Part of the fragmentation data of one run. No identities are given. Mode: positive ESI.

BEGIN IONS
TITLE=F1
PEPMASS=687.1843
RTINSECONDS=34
145.0494 48
163.0615 125
189.0388 999
190.0411 90
207.0490 119
325.1125 34
355.0877 30
END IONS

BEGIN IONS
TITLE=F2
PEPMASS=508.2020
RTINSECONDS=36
85.0298 35
96.0454 22
103.0547 65
104.0568 21
107.0467 26
120.0808 999
121.0847 102
131.0496 84
145.0483 35
149.0612 105
150.0647 35
163.0595 38
166.0870 905
167.0888 96
168.0914 31
365.1056 44
END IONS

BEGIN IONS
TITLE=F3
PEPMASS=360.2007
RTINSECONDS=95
81.0710 113
97.0245 151
102.0916 999
106.0351 121
116.0687 117
121.1065 129
123.1165 386
124.1180 131
127.0427 147
128.1071 239
129.1114 131
145.0472 102
163.0727 121
173.9556 139
192.9743 115
209.9039 109
226.9220 109
227.9593 139
232.9838 129
265.0150 111
331.2184 147
360.2057 251
END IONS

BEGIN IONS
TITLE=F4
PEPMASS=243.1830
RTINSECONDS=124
51.0580 95
81.0657 92
82.0842 149
84.0822 93
94.0735 132
95.0486 113
95.0849 211
98.9879 87
102.0916 999
121.1035 128
122.1031 126
123.1153 320
128.1046 260
135.0622 90
169.0280 97
169.9830 111
170.9121 109
171.9714 100
182.1620 90
184.1680 102
191.9182 88
216.9753 95
END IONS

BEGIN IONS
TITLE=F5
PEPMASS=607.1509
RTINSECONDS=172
146.0674 54
153.1483 33
165.0511 35
167.1261 33
184.0692 33
197.0773 79
213.1216 35
225.1618 34
226.0326 72
246.1791 36
279.0883 34
279.2986 38
301.0732 999
301.1132 60
302.0753 127
303.0661 76
319.0770 35
329.0673 282
344.8499 33
365.1095 33
380.9454 38
401.1524 37
END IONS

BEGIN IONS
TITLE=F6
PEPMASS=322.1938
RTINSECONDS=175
84.0832 130
95.0835 134
99.0452 305
101.0260 130
102.0269 102
102.0923 999
103.0982 81
121.0117 102
121.1036 84
123.1175 361
128.1149 153
136.9307 126
145.0491 300
146.0505 87
159.0264 140
191.0862 84
202.1075 405
203.0558 300
228.9757 94
260.1111 481
261.1142 96
302.1977 190
END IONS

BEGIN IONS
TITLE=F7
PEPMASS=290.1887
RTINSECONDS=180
79.0541 119
81.0701 103
84.0822 97
97.0671 104
98.9772 112
101.0212 97
102.0920 291
103.0918 89
123.1168 282
144.0600 114
145.0497 999
146.0519 87
182.9598 93
193.1374 104
202.1080 832
202.1494 93
208.9749 108
218.1159 100
228.1276 101
236.9084 98
240.9211 93
284.1857 124
END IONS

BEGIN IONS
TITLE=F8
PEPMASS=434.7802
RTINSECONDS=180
64.9238 107
102.0692 103
102.0900 192
102.1093 116
123.1194 112
145.0492 263
162.0742 111
202.1086 999
203.1129 202
228.1248 116
232.1897 124
243.0361 107
246.9814 121
273.1374 116
284.1833 146
302.1888 106
324.2166 112
327.9455 104
354.2413 101
371.1930 109
400.2096 112
403.8805 106
END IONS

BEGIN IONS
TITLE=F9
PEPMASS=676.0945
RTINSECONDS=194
86.0959 550
102.0550 457
129.1010 787
136.0764 524
157.0609 529
173.1309 431
189.0855 625
199.0715 545
201.1224 808
213.0862 558
217.0813 387
222.1226 385
240.1339 395
241.1301 387
259.0900 449
284.1599 416
375.2225 418
387.2009 503
500.2821 999
501.2857 367
629.3262 873
630.3259 405
END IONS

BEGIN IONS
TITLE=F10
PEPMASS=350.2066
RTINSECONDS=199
81.0685 86
84.0832 83
99.0438 325
101.0254 87
102.0897 268
115.0358 236
123.1164 304
128.1081 128
129.0615 84
136.0481 88
145.0492 194
159.0657 144
173.0209 79
176.0910 87
202.1074 999
202.2450 125
216.1245 213
227.1017 87
228.1245 94
291.9631 94
293.1974 86
312.0551 91
END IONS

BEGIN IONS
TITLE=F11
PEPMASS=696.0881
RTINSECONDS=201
102.0558 677
129.1029 570
136.0760 462
181.0651 451
183.1522 485
189.0869 462
199.0701 936
201.1287 459
231.1033 599
310.1765 932
311.1740 492
342.1827 444
346.1227 466
359.1761 433
387.1964 592
395.1907 455
421.2049 500
448.7411 444
472.2875 666
500.2848 914
540.2676 747
629.3226 999
END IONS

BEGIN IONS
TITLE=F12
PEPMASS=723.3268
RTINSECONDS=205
84.0446 392
84.0798 434
102.0570 429
116.0700 825
129.1029 484
183.1505 559
199.0710 396
231.0970 390
240.1363 429
310.1764 662
327.1661 460
370.1755 537
371.2274 470
372.2284 392
472.2843 409
484.1753 388
500.2863 500
601.3295 392
629.3201 537
654.3536 398
716.3563 999
717.3563 472
END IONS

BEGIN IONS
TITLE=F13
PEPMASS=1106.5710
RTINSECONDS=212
83.0717 117
101.0694 89
148.9949 93
156.0748 84
188.1394 73
226.1196 109
272.1714 999
273.1717 121
293.1429 74
356.1066 93
397.2145 90
449.2337 78
515.7732 96
536.8132 74
580.3033 118
681.0730 85
756.4182 76
853.7698 113
874.7275 83
898.5726 83
900.5519 104
1102.8174 100
END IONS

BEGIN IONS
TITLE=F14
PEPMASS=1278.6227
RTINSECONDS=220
102.0551 151
136.0737 142
204.0892 189
286.1842 199
634.6287 172
680.8205 147
690.2397 140
720.3394 174
729.3416 199
730.6891 170
755.8394 147
810.3848 157
858.3906 147
941.7320 142
1008.0147 174
1012.5386 161
1043.4766 168
1043.5289 186
1052.9028 142
1161.9457 145
1184.9202 151
1278.6235 999
END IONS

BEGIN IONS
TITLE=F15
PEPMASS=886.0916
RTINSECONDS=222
94.0821 77
183.1489 73
189.0869 71
191.1182 71
216.1709 73
219.1152 70
265.0701 999
265.1102 82
266.0708 164
272.1699 73
286.1762 79
287.0496 122
287.1096 76
489.8517 73
591.6163 70
614.4604 70
623.8135 97
627.0150 76
627.9760 77
630.8186 79
644.0089 566
771.9147 70
END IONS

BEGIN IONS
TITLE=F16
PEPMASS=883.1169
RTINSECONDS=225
86.0977 97
157.1339 567
183.1491 559
189.1295 192
211.1428 171
234.1658 87
241.1248 111
244.0918 153
254.1681 89
286.1751 999
287.1783 221
375.1405 92
428.2138 96
481.2449 87
620.6501 91
622.0104 89
645.7894 91
665.7061 107
680.3173 92
781.7378 95
784.1406 93
867.1292 119
END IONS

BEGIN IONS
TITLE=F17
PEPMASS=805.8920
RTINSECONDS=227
133.0616 372
157.0616 220
183.1497 460
189.1203 318
203.0675 120
209.0583 141
210.0395 129
211.1436 400
212.1442 115
214.0811 135
217.0829 132
222.0972 100
244.0920 287
245.0985 98
286.1747 999
287.1757 244
287.2477 103
315.1243 119
323.2003 94
472.2519 96
600.3738 117
682.2830 95
END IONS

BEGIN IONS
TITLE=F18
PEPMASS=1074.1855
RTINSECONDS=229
115.0389 63
127.9688 69
129.0662 64
183.1505 191
197.1332 81
211.1450 207
240.1319 78
273.1440 64
286.1760 999
287.1808 210
310.2252 63
565.1953 100
701.8040 77
714.4511 83
744.9818 73
766.4846 77
800.7488 64
803.0568 67
915.3716 72
978.7802 68
1011.5273 78
1074.1792 76
END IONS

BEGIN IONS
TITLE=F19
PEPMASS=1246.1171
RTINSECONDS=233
86.0937 114
183.1488 188
189.1221 244
211.1461 231
212.1489 146
284.1599 168
286.1747 999
287.1734 119
287.1937 173
302.1751 266
385.2377 131
611.7433 105
684.3196 116
686.3940 111
725.3202 125
902.9316 109
987.9611 133
995.4129 109
1048.5854 109
1101.7950 116
1103.0343 127
1104.0369 141
END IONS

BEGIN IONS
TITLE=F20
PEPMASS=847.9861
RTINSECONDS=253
185.1658 382
213.1600 533
216.1357 310
217.0807 245
231.1765 492
282.1028 268
327.1988 338
428.2112 393
463.2373 304
485.2316 458
520.7510 697
521.2592 270
554.7429 239
570.2843 999
570.7842 372
571.7996 260
619.8211 744
620.3307 882
676.3683 260
676.8633 245
712.3522 351
807.9923 234
END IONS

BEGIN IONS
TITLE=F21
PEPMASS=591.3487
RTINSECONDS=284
105.0701 33
117.0688 40
191.0856 52
233.1320 229
234.1358 39
278.1902 999
279.1946 196
280.1982 31
END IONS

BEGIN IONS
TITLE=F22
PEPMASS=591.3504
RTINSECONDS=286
48.0400 48
105.0690 92
117.0685 119
154.0944 54
161.0206 65
169.0203 57
191.0854 90
218.1058 53
222.9184 50
227.0119 60
233.1329 297
234.1359 94
259.7249 57
277.7625 49
277.9978 58
278.1910 999
279.1970 365
281.9659 48
308.2010 51
456.8343 52
491.3925 48
496.0302 51
END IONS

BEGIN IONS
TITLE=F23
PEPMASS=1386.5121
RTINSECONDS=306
169.0998 399
183.1441 425
211.1440 600
226.1217 932
244.1652 422
268.1652 999
318.1451 376
340.1590 332
425.2462 366
437.2146 368
473.2486 450
523.3182 389
578.2944 662
592.3022 471
592.8129 348
677.3979 360
776.4504 445
961.4788 337
1183.6232 463
1284.6870 515
1379.7235 358
1380.7402 685
END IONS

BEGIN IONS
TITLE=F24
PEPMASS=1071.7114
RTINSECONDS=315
110.0711 293
129.1033 380
136.0759 234
183.1497 686
202.1238 244
211.1436 652
226.1169 999
226.1547 244
228.1382 250
323.1702 428
324.2322 287
325.1849 343
325.2202 246
327.1696 244
436.2575 242
453.2511 256
470.2520 234
493.2773 230
507.2170 240
648.3644 250
784.9519 228
906.9884 246
END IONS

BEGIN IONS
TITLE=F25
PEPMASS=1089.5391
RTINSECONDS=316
101.0712 348
110.0706 509
115.0850 312
136.0736 333
183.1494 281
184.1514 354
198.1249 758
211.1430 360
226.1176 999
227.1200 314
228.1329 331
245.1327 272
268.1294 410
286.1396 582
344.1929 348
371.2253 379
381.2101 459
420.2217 398
436.2548 337
565.3134 283
624.3693 350
625.3742 293
END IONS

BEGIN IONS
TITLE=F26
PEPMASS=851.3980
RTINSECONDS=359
120.0866 116
151.0109 109
174.0398 108
176.9946 104
249.1073 100
286.1372 95
290.9590 103
338.1647 93
343.1949 101
410.3139 96
437.1075 108
437.1924 999
438.1965 475
439.1980 121
457.1604 113
513.0059 109
540.7313 100
582.2164 103
734.4073 106
785.4553 100
797.0802 119
807.9933 150
END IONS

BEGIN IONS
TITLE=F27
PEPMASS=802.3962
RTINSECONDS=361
106.0645 179
134.0593 142
140.0797 240
146.9807 142
152.0709 406
170.0802 292
171.0812 166
207.1084 151
217.0838 207
220.0357 355
294.0685 144
337.2737 999
338.2728 185
437.2097 190
478.2889 185
538.2919 214
556.3010 717
557.3080 338
558.3126 140
586.3126 286
604.3187 174
766.3856 212
END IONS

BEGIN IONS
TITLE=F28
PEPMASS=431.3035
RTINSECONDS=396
96.0892 109
107.0878 118
112.0284 949
121.0358 239
131.0015 902
149.0145 415
167.0221 331
183.1745 147
184.1043 220
203.1118 645
212.1159 428
223.0498 913
239.1292 126
257.1401 304
257.2138 170
275.1530 999
276.1563 182
293.1644 272
294.1932 619
294.6966 315
331.1777 867
349.1896 726
END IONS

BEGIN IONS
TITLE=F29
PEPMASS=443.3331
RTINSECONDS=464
75.9445 38
91.0641 35
101.0594 34
109.0987 38
119.0842 36
140.9915 34
147.1166 35
151.1158 35
165.1328 33
179.1084 44
181.1573 35
247.0875 37
252.1014 35
258.1352 38
264.8630 35
315.2059 35
336.3646 40
364.3464 36
366.9311 34
384.9716 46
438.4920 36
443.3349 999
END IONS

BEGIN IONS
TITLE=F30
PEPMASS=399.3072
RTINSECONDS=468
59.9240 82
111.0404 85
115.9575 61
119.0843 77
123.0760 65
158.0880 83
163.0069 62
165.1661 144
185.0604 82
221.9284 69
225.0069 70
240.2397 75
241.0785 62
247.9571 85
249.0476 83
251.1223 66
283.2727 65
287.9523 65
301.1475 70
341.1743 138
379.3179 62
399.3067 999
END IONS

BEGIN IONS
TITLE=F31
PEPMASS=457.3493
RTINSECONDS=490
167.0080 57
172.0977 102
178.0193 63
203.9565 62
205.0054 74
218.0014 58
227.0899 58
238.1706 61
242.0856 68
254.0952 155
255.0530 58
256.2621 68
261.1344 77
266.9831 61
321.1024 63
339.2233 72
343.9094 63
355.3908 60
373.2371 63
398.2356 59
414.2085 66
457.3494 999
END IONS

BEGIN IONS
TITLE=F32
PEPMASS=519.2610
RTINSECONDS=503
90.9789 129
137.0705 151
166.9645 160
175.0983 114
180.8981 122
182.9949 131
240.0814 147
241.0879 133
257.2453 124
261.8118 120
280.9725 129
289.8988 124
299.0025 118
301.0787 160
307.1067 114
307.2182 122
311.7082 151
315.2417 124
327.2216 174
459.0666 114
516.3586 114
519.2617 999
END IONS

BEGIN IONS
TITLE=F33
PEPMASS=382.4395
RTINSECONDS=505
82.0712 84
82.9071 71
91.0566 94
102.0612 63
109.1009 62
145.0448 53
148.9320 57
161.0132 56
170.9929 58
172.0968 51
177.1639 51
204.9145 62
214.2523 65
215.2660 55
215.9490 59
240.0766 55
241.9498 58
285.1093 66
300.2003 66
313.1525 57
345.2492 63
382.4407 999
END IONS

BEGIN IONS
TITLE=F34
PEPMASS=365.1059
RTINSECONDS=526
79.0559 123
121.1037 107
122.9504 100
143.0003 102
145.0543 95
149.1480 88
155.0040 97
159.1219 107
177.0580 122
184.0723 91
184.8867 105
203.0492 173
226.0817 113
245.0578 88
245.2227 118
248.1294 104
251.0846 95
303.2174 100
311.0731 147
347.1020 157
347.1835 89
365.1048 999
END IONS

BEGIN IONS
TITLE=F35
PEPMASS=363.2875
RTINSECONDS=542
79.0648 500
90.9752 401
95.0837 475
110.0582 524
111.0761 557
121.0994 352
136.1296 360
149.0209 999
158.9944 475
184.8909 500
186.9964 393
191.1070 540
193.0824 565
203.1202 410
218.8754 614
219.0596 418
255.8922 385
279.2858 401
322.8578 418
324.3561 352
345.0426 467
347.0964 500
END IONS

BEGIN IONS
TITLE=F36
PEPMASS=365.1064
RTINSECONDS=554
90.9808 82
111.1138 71
135.0856 85
149.0232 90
151.1124 88
156.1447 71
158.0831 86
158.9686 126
175.1404 80
182.8955 62
183.8619 76
184.8940 129
203.0583 64
204.9090 72
209.0643 102
209.1936 80
265.1256 73
293.1312 67
305.0937 77
320.1561 82
354.0024 66
365.1045 999
END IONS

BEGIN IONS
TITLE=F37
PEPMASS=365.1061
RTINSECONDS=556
109.1010 91
130.0687 110
133.0280 86
133.1083 89
149.0207 107
150.0282 103
153.1241 110
162.9969 91
171.1152 89
182.8982 88
184.8937 107
195.0735 100
213.0901 102
226.9495 124
231.0979 86
245.1078 109
250.1597 121
265.9257 100
281.1926 123
321.2775 103
323.2294 91
365.1077 999
END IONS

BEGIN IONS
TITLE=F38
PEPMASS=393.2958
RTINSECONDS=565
116.9852 118
135.1169 135
139.0793 104
149.0235 999
151.1478 101
158.0781 92
172.0942 137
175.1456 109
205.1907 99
212.0833 118
225.1353 102
237.1167 90
244.1688 95
254.0986 118
257.1018 90
303.2334 102
329.0411 97
344.3560 95
345.2787 87
391.2134 90
391.2410 127
393.2967 142
END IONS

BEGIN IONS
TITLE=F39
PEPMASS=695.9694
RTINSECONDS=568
87.0456 999
117.0902 390
119.1037 292
159.0315 230
175.1322 351
179.1775 226
184.8905 376
186.8900 240
200.9555 216
203.1325 366
229.1436 240
252.8772 251
254.0983 216
257.1429 237
261.1734 303
284.8224 414
312.8352 244
408.8370 268
417.2485 306
457.2749 369
516.7580 216
649.4039 265
END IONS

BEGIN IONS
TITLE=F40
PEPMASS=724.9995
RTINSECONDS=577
87.0449 999
88.0471 352
115.0787 624
117.0927 762
133.1075 364
135.0894 543
137.0930 352
139.0761 456
175.1402 473
184.9004 416
203.1310 653
216.9223 549
252.9608 502
261.1735 722
300.7856 358
319.2035 531
346.7914 358
361.2841 618
573.3502 358
591.3853 381
707.4619 433
722.5034 364
END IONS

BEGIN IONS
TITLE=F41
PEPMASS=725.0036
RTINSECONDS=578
87.0459 999
115.0750 579
117.0938 405
159.1346 336
163.0038 284
164.9059 206
166.1335 237
173.1260 281
184.8891 327
200.9619 226
203.1310 683
211.0931 203
233.1719 263
255.1659 348
261.1668 350
341.1892 206
365.1100 246
475.2925 397
704.4603 214
704.5028 258
704.9780 237
705.4789 220
END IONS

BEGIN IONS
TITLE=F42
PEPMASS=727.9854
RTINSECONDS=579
87.0453 833
88.0540 351
109.9786 249
172.9848 300
177.1192 336
184.0837 237
184.8886 261
205.1912 249
216.9206 257
261.1752 272
342.2144 249
365.1109 561
373.2461 328
417.2609 533
489.3852 237
492.7727 237
649.4150 249
704.4796 549
704.9911 379
706.5208 288
713.9958 253
727.9891 999
END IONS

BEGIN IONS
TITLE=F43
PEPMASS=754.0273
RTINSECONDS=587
87.0463 859
117.0925 939
132.9888 410
133.0919 373
145.0900 551
148.9877 470
175.1424 421
200.1224 378
203.1341 891
204.1672 362
226.9547 621
229.1443 367
261.1740 999
262.1183 367
267.0492 356
341.1986 464
365.1152 405
467.3048 416
484.8177 389
707.4598 400
733.9851 556
750.4784 367
END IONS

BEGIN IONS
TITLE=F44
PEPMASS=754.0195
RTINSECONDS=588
87.0451 999
88.0457 383
90.9758 443
117.0903 616
118.0938 346
146.1781 367
148.9801 362
184.8917 481
197.1217 394
226.9612 340
233.1708 373
243.9377 540
287.1813 416
310.8407 340
425.2237 394
476.2886 383
544.9733 340
591.3805 772
649.4047 351
689.4468 454
698.4483 351
734.0014 351
END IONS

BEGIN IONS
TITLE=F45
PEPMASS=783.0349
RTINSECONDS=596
87.0442 999
107.9700 242
117.0895 316
118.9760 253
145.0866 466
146.0898 415
150.1646 294
176.1336 287
191.0273 272
200.1172 489
203.1285 859
226.9473 268
229.1391 452
233.1736 367
255.1550 320
261.1688 320
341.1924 283
365.1009 485
515.3218 261
529.3425 264
533.3295 353
725.5515 246
END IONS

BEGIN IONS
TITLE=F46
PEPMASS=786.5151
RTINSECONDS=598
85.1006 101
87.0222 95
87.0440 242
115.0752 132
117.0903 207
145.0854 217
157.1397 125
158.9699 169
175.1324 264
200.1197 101
200.1478 98
203.1287 170
229.1426 100
255.1598 110
350.8116 131
399.2242 101
515.3112 114
534.3416 113
713.9626 103
740.3340 98
763.0046 170
786.5121 999
END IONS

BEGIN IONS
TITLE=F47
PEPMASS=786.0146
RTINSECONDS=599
87.0438 99
107.9660 95
139.0768 93
148.9877 136
165.9232 126
190.0037 93
200.1251 102
203.1287 132
226.9591 113
243.9423 125
256.1654 92
261.1674 136
357.1807 99
365.1088 239
371.1778 96
417.2500 93
533.3376 138
650.3996 118
717.7703 102
762.5103 106
763.0161 182
786.0147 999
END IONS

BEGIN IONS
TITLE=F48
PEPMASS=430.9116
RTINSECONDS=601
48.9787 90
82.9124 115
90.9757 92
123.1156 129
158.0916 152
158.9635 163
163.0017 131
172.1044 127
177.0164 180
181.0503 113
182.8970 200
187.0287 118
189.0130 113
226.9516 104
267.0414 117
283.3495 117
365.1075 999
365.2500 99
365.7554 117
387.3113 95
429.1722 103
429.3159 187
END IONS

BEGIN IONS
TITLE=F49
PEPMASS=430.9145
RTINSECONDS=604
90.9748 213
119.0867 98
133.9836 124
144.1009 110
156.9482 98
158.9667 275
162.9971 96
163.0453 133
177.0504 133
184.8877 176
231.0950 124
252.8742 98
263.1970 108
317.3172 130
318.1003 110
365.1066 999
366.1160 137
428.3009 105
429.2867 117
429.3035 142
429.3195 185
429.3694 170
END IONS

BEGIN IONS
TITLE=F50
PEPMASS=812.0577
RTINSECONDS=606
87.0450 999
88.0484 371
99.0791 397
131.0387 197
145.0871 357
146.0858 203
171.1023 220
175.1358 465
200.1216 362
203.1268 514
226.9537 243
255.1615 305
258.1678 211
262.1660 188
359.2146 225
371.2568 194
417.2468 534
438.2033 188
574.3586 197
649.4208 223
747.4918 194
792.0344 228
END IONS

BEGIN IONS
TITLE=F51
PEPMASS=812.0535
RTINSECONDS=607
87.0443 999
97.0632 135
99.0810 133
117.0937 247
145.0894 364
184.8892 135
200.1217 343
203.1287 740
207.9963 137
233.1745 203
243.9497 150
255.1579 160
261.1718 446
313.1978 154
379.0239 147
408.1424 137
417.2485 174
418.2430 154
475.2846 147
533.3285 175
649.3976 187
812.0555 204
END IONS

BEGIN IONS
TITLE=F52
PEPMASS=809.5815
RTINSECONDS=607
87.0436 999
88.0469 204
101.0975 428
117.0918 275
137.1076 211
145.0847 240
160.1542 193
163.0956 264
175.1034 180
185.1145 198
189.1061 230
200.1264 272
203.1276 772
229.1474 206
261.1744 824
319.2128 309
352.9034 196
359.2031 484
417.2440 196
475.2910 201
534.3297 248
694.9430 204
END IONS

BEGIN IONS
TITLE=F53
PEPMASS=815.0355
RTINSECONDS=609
87.0453 163
99.0809 74
107.9639 145
115.0730 72
148.9316 68
203.1272 99
204.1287 96
254.0973 68
261.1679 108
313.0569 73
316.1949 70
327.2295 105
341.1849 92
417.2457 113
475.2822 120
533.3348 84
589.3507 74
591.3639 78
707.4589 120
791.5342 104
792.0258 164
815.0361 999
END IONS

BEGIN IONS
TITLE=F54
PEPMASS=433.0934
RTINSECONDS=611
90.9779 205
121.0949 113
137.1309 129
158.1155 109
158.9670 209
159.9781 131
162.9973 135
166.0795 111
177.0081 168
184.8897 267
201.1558 113
226.9518 240
230.0593 113
238.9536 119
247.9916 117
252.8790 160
255.1103 123
278.1506 119
316.1952 113
365.1051 999
366.1124 367
431.3842 129
END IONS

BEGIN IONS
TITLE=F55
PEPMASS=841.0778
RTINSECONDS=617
87.0443 557
117.0895 459
157.1187 366
158.9638 370
165.9336 284
175.1329 743
200.1238 300
203.1306 999
216.9302 325
224.0986 305
233.1752 906
255.1537 284
261.1700 394
319.2203 394
331.2408 305
365.0978 394
399.2310 386
417.2442 585
429.2842 321
475.2848 528
649.4066 337
707.4854 284
END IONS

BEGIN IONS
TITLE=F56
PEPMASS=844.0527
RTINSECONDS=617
87.0431 198
157.1224 123
166.1104 99
200.1227 119
203.1282 363
204.1329 81
280.1901 80
352.9063 97
359.2108 132
402.9428 85
417.2476 169
420.8500 83
424.9010 80
475.2753 100
533.3301 96
650.4128 87
763.5109 81
820.5598 86
821.5556 121
823.5355 83
823.6874 86
844.0565 999
END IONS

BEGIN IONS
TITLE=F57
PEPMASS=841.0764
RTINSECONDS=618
87.0460 999
117.0916 624
145.0866 392
157.1472 314
158.9640 264
162.0768 243
175.1343 663
200.1199 439
203.1289 653
226.9548 293
233.1730 945
261.1709 300
287.1805 518
341.1922 660
359.2065 285
378.2619 260
417.2414 278
457.2722 296
475.2763 346
533.3262 464
591.3642 524
765.5088 392
END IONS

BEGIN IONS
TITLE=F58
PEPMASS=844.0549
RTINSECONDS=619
87.0451 233
89.0627 91
100.0847 91
117.0561 99
117.0917 191
158.9625 140
200.1189 152
203.1269 128
255.1599 99
261.1772 169
271.1569 93
280.1533 102
284.8139 104
341.2496 102
417.2448 117
475.2895 119
549.1208 101
551.3403 95
591.3714 138
708.4565 115
820.5697 116
844.0616 999
END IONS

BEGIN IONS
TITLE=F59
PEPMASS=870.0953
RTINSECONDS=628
87.0454 739
89.0551 268
117.0930 904
145.0908 726
200.1232 570
203.1287 999
226.9553 491
229.1427 281
255.1567 289
258.1655 537
259.1711 293
261.1740 660
298.9814 297
319.2091 347
341.1925 371
633.4272 277
644.4562 277
649.4160 367
707.4433 376
765.5073 392
863.2639 264
870.0873 343
END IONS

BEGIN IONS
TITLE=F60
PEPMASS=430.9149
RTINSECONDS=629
90.9334 110
90.9779 310
123.1158 131
158.9660 307
165.1024 97
165.1228 97
169.0411 116
176.9760 98
177.0131 143
184.8918 114
188.0906 102
213.0132 121
226.9532 257
227.0260 114
235.0184 98
295.1479 112
358.2410 104
363.2549 100
365.1057 999
366.1127 173
429.3175 355
429.3622 112
END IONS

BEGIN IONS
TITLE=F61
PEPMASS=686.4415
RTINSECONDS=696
87.0435 158
90.9770 404
107.9654 225
145.0927 166
158.9623 202
165.0998 210
175.9515 233
177.1110 160
216.9668 176
226.9509 207
233.1733 212
278.1474 155
287.1699 173
302.7262 155
363.1716 173
365.1898 166
414.2534 163
415.2695 173
451.0480 186
465.2844 158
475.2834 220
686.4362 999
END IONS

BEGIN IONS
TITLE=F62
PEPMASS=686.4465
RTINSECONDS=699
158.9639 129
162.9996 131
176.0625 129
203.1290 192
216.9378 129
226.9489 332
261.1667 129
281.0051 150
283.9729 129
345.2001 169
345.9074 148
356.7157 144
417.2445 192
474.9565 139
475.2945 266
486.3176 141
568.8699 133
591.3715 137
655.4294 150
679.4264 129
683.4423 129
686.4363 999
END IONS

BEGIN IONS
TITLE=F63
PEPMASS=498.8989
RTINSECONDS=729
90.9773 387
123.0098 101
158.9648 999
160.9701 116
162.0210 110
162.9973 280
172.0949 157
177.0155 128
199.1336 104
213.0113 154
226.9543 294
231.0218 103
281.0020 106
289.1069 104
297.1054 110
301.9619 103
343.2165 115
363.1711 111
365.1047 641
429.1393 103
496.3234 116
497.3966 150
END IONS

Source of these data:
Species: Homo sapiens
Mass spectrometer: maXis
Material: breast milk
Method: RPLC positive mode, maXis impact HD
Project: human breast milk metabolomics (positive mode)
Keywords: breast milk, prenatal, drugs
